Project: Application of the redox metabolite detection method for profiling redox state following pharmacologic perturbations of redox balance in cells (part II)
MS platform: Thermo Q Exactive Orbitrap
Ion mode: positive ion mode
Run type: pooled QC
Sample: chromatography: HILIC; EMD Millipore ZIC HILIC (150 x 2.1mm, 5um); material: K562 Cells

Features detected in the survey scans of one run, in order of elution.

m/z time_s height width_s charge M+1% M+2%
249.107 474 6.5e4 13 - - -
243.032 474 5.0e4 17 - - -
125.038 474 4.8e4 26 - - -
159.168 474 4.8e4 11 - - -
405.199 474 4.4e4 15 - - -
425.287 474 4.2e4 11 - - -
240.180 474 3.7e4 15 - - -
194.140 474 3.6e4 13 - - -
215.094 474 3.4e4 11 - - -
173.092 476 3.4e5 17 - - -
274.091 476 1.3e5 15 - - -
314.084 476 8.2e4 15 - - -
192.138 476 5.9e4 70 - - -
212.083 476 5.8e4 9 - - -
143.019 476 5.8e4 15 - - -
300.201 476 5.6e4 39 - - -
440.266 476 5.5e4 33 - - -
451.302 476 5.4e4 24 - - -
257.153 476 5.4e4 28 - - -
193.143 476 5.0e4 31 - - -
383.102 476 4.2e4 11 - - -
143.081 476 4.1e4 13 - - -
177.054 476 4.1e4 33 - - -
248.016 476 4.0e4 20 - - -
225.196 476 3.9e4 24 - - -
165.051 476 3.7e4 13 - - -
272.258 476 3.7e4 11 - - -
149.060 476 3.6e4 17 - - -
86.096 476 3.6e4 33 - - -
708.509 476 3.6e4 20 - - -
386.145 476 3.6e4 9 - - -
148.097 478 2.1e5 17 - - -
149.026 478 1.4e5 11 - - -
119.085 478 1.4e5 85 - - -
244.128 478 1.0e5 20 - - -
212.105 478 8.8e4 30 - - -
374.062 478 7.9e4 55 - - -
210.017 478 7.7e4 9 - - -
204.009 478 6.5e4 11 - - -
130.086 478 5.4e4 28 - - -
270.217 478 4.1e4 15 - - -
230.186 480 1.3e5 17 - - -
376.026 480 1.3e5 39 - - -
146.171 480 6.6e4 9 - - -
200.164 480 4.8e4 59 - - -
207.159 480 4.6e4 28 - - -
398.008 480 4.3e4 31 - - -
212.999 483 9.7e4 11 - - -
209.003 485 4.4e5 11 - - -
247.128 485 1.2e5 15 - - -
170.964 485 9.1e4 9 - - -
279.118 485 8.8e4 17 - - -
236.149 485 5.9e4 17 - - -
148.982 485 5.1e4 9 - - -
684.201 485 4.4e4 17 - - -
365.206 485 4.1e4 13 - - -
186.149 485 3.6e4 9 - - -
153.127 485 3.5e4 15 - - -
168.076 487 3.5e5 13 - - -
164.067 487 7.3e4 52 - - -
231.144 487 6.1e4 13 - - -
336.325 487 4.4e4 20 - - -
141.091 487 4.2e4 20 - - -
230.174 487 4.1e4 28 - - -
263.052 487 3.8e4 9 - - -
155.118 487 3.8e4 9 - - -
291.639 487 3.8e4 15 - - -
247.057 489 3.1e5 11 - - -
344.090 489 1.8e5 13 - - -
181.008 489 1.7e5 13 - - -
269.039 489 1.1e5 11 - - -
548.983 489 6.6e4 9 - - -
174.127 489 5.6e4 55 - - -
139.018 489 5.3e4 15 - - -
100.024 489 4.4e4 17 - - -
177.148 489 4.0e4 17 - - -
141.138 489 4.0e4 35 - - -
111.091 489 3.6e4 11 - - -
203.102 491 1.6e5 20 - - -
574.056 491 1.1e5 20 - - -
207.086 491 7.6e4 13 - - -
626.238 491 6.5e4 22 - - -
361.207 491 6.2e4 11 - - -
141.051 491 5.5e4 50 - - -
169.122 491 5.2e4 48 - - -
406.131 491 5.2e4 24 - - -
139.112 491 5.0e4 52 - - -
98.984 491 4.9e4 46 - - -
117.066 491 4.0e4 9 - - -
195.105 491 3.8e4 9 - - -
259.092 494 1.9e5 13 - - -
545.049 494 1.2e5 11 - - -
163.075 494 8.1e4 78 - - -
372.065 494 7.7e4 65 - - -
166.107 494 7.6e4 61 - - -
90.091 494 6.1e4 50 - - -
146.160 494 5.9e4 9 - - -
100.039 494 4.4e4 15 - - -
403.304 494 4.0e4 9 - - -
278.202 494 4.0e4 13 - - -
550.216 494 3.9e4 17 - - -
159.168 494 3.7e4 15 - - -
185.165 494 3.5e4 9 - - -
214.180 494 3.4e4 13 - - -
229.957 496 2.0e5 17 - - -
552.075 496 1.8e5 15 - - -
318.985 496 1.6e5 15 - - -
241.129 496 1.5e5 17 - - -
254.068 496 1.2e5 20 - - -
262.128 496 1.1e5 11 - - -
523.053 496 1.0e5 13 - - -
309.041 496 9.9e4 15 - - -
319.029 496 6.0e4 11 - - -
146.171 496 5.3e4 9 - - -
841.048 496 4.9e4 9 - - -
165.995 496 4.2e4 9 - - -
356.960 498 4.3e5 15 1 12 13
323.012 498 3.7e5 20 - - -
702.947 498 2.8e5 17 1 29 21
272.999 498 2.1e5 13 - - -
658.984 498 2.1e5 11 - - -
395.132 498 1.3e5 11 - - -
120.011 498 9.3e4 15 - - -
423.027 498 7.6e4 13 - - -
147.091 498 4.9e4 24 - - -
183.101 498 3.9e4 22 - - -
230.026 500 2.8e5 35 - - -
154.044 500 2.3e5 239 - - -
382.000 500 1.9e5 17 - - -
521.013 500 1.9e5 13 - - -
282.117 500 1.6e5 13 - - -
378.942 500 1.0e5 20 - - -
625.737 500 8.5e4 43 - - -
211.947 500 7.6e4 15 - - -
260.160 500 6.5e4 9 - - -
696.935 500 6.3e4 17 - - -
105.074 500 6.2e4 17 - - -
761.585 500 6.1e4 30 - - -
488.357 500 5.8e4 9 - - -
308.121 500 4.5e4 8 - - -
101.060 500 4.2e4 11 - - -
383.399 502 3.7e5 20 1 24 -
148.097 502 2.9e5 15 - - -
397.978 502 1.4e5 17 - - -
221.042 502 1.3e5 20 - - -
286.139 502 1.2e5 22 - - -
106.086 502 1.2e5 20 - - -
358.233 502 1.1e5 28 - - -
90.055 502 1.1e5 15 - - -
129.066 502 8.8e4 20 - - -
192.086 502 8.3e4 9 - - -
264.107 502 7.4e4 13 - - -
294.053 502 7.3e4 67 - - -
474.377 502 7.3e4 13 - - -
236.112 502 7.3e4 11 - - -
170.128 502 6.6e4 50 - - -
146.159 502 5.9e4 22 - - -
211.169 502 5.3e4 74 - - -
188.091 502 4.6e4 9 - - -
285.183 502 4.5e4 9 - - -
255.118 504 4.3e5 11 - - -
181.033 504 3.5e5 9 - - -
174.087 504 2.8e5 13 - - -
233.063 504 2.8e5 22 - - -
212.105 504 2.6e5 11 - - -
200.112 504 2.4e5 9 - - -
210.097 504 2.4e5 9 - - -
256.138 504 2.0e5 9 - - -
252.143 504 1.9e5 15 - - -
228.107 504 1.8e5 9 - - -
287.043 504 1.8e5 9 - - -
161.096 504 1.7e5 254 - - -
134.081 504 1.7e5 11 - - -
313.175 504 1.6e5 28 - - -
322.106 504 1.6e5 11 - - -
234.185 504 1.4e5 33 - - -
499.056 504 1.4e5 9 - - -
314.084 504 1.4e5 13 - - -
244.117 504 1.3e5 17 - - -
283.049 504 1.3e5 11 - - -
351.158 504 1.3e5 13 - - -
332.117 504 1.3e5 9 - - -
226.107 504 1.1e5 13 - - -
398.932 504 9.1e4 9 - - -
141.006 504 8.0e4 22 - - -
220.133 504 7.9e4 28 - - -
147.076 504 7.8e4 30 - - -
310.310 504 7.7e4 11 - - -
154.980 504 7.3e4 9 - - -
142.086 504 7.2e4 9 - - -
152.056 504 5.2e4 9 - - -
167.106 504 5.0e4 30 - - -
297.241 504 4.9e4 9 - - -
89.034 504 4.9e4 9 - - -
85.028 507 4.3e5 9 - - -
162.076 507 4.1e5 11 - - -
302.070 507 3.9e5 9 - - -
717.059 507 3.9e5 9 - - -
336.052 507 3.4e5 9 - - -
209.076 507 3.4e5 11 - - -
